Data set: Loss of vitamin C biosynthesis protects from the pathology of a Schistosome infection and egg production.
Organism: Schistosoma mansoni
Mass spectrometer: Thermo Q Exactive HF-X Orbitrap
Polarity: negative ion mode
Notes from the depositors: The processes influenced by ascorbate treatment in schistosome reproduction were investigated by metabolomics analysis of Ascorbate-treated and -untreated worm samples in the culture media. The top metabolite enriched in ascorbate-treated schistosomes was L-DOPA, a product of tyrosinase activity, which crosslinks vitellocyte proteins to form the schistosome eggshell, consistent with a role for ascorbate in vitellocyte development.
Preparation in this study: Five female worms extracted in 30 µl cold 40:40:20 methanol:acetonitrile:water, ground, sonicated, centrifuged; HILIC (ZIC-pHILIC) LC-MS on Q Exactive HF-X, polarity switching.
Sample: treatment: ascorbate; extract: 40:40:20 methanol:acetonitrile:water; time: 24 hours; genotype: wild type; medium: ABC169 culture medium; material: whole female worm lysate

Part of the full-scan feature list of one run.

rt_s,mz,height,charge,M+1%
404,180.062,1.4e5,-,-
404,255.309,1.4e5,-,-
404,155.038,1.2e5,-,-
404,136.863,1.0e5,-,-
404,276.055,1.0e5,-,-
405,172.958,1.7e6,-,-
405,232.925,5.6e5,-,-
405,134.895,4.6e5,-,-
405,194.906,1.7e5,-,-
405,136.892,1.5e5,-,-
405,101.062,1.2e5,-,-
405,225.099,1.2e5,-,-
405,165.067,1.0e5,-,-
406,195.061,9.4e5,-,-
406,141.018,2.0e5,-,-
406,119.947,1.7e5,-,-
406,174.017,1.3e5,-,-
406,114.059,1.2e5,-,-
407,101.061,1.6e6,-,-
407,174.827,1.1e6,-,-
407,215.067,8.8e5,1,10
407,189.044,1.6e5,-,-
407,198.954,9.4e4,-,-
409,170.875,2.1e5,-,-
409,260.036,2.1e5,-,-
409,170.829,1.7e5,-,-
409,168.877,1.4e5,-,-
409,172.873,1.3e5,-,-
409,141.014,1.3e5,-,-
409,197.852,1.2e5,-,-
410,145.062,2.9e5,-,-
411,170.837,1.4e5,-,-
411,254.016,1.1e5,-,-
411,211.931,8.4e4,-,-
412,130.957,5.0e5,-,-
412,134.895,3.8e5,-,-
412,286.912,2.7e5,-,-
412,216.099,2.6e5,-,-
412,209.934,1.8e5,-,-
412,170.793,1.7e5,-,-
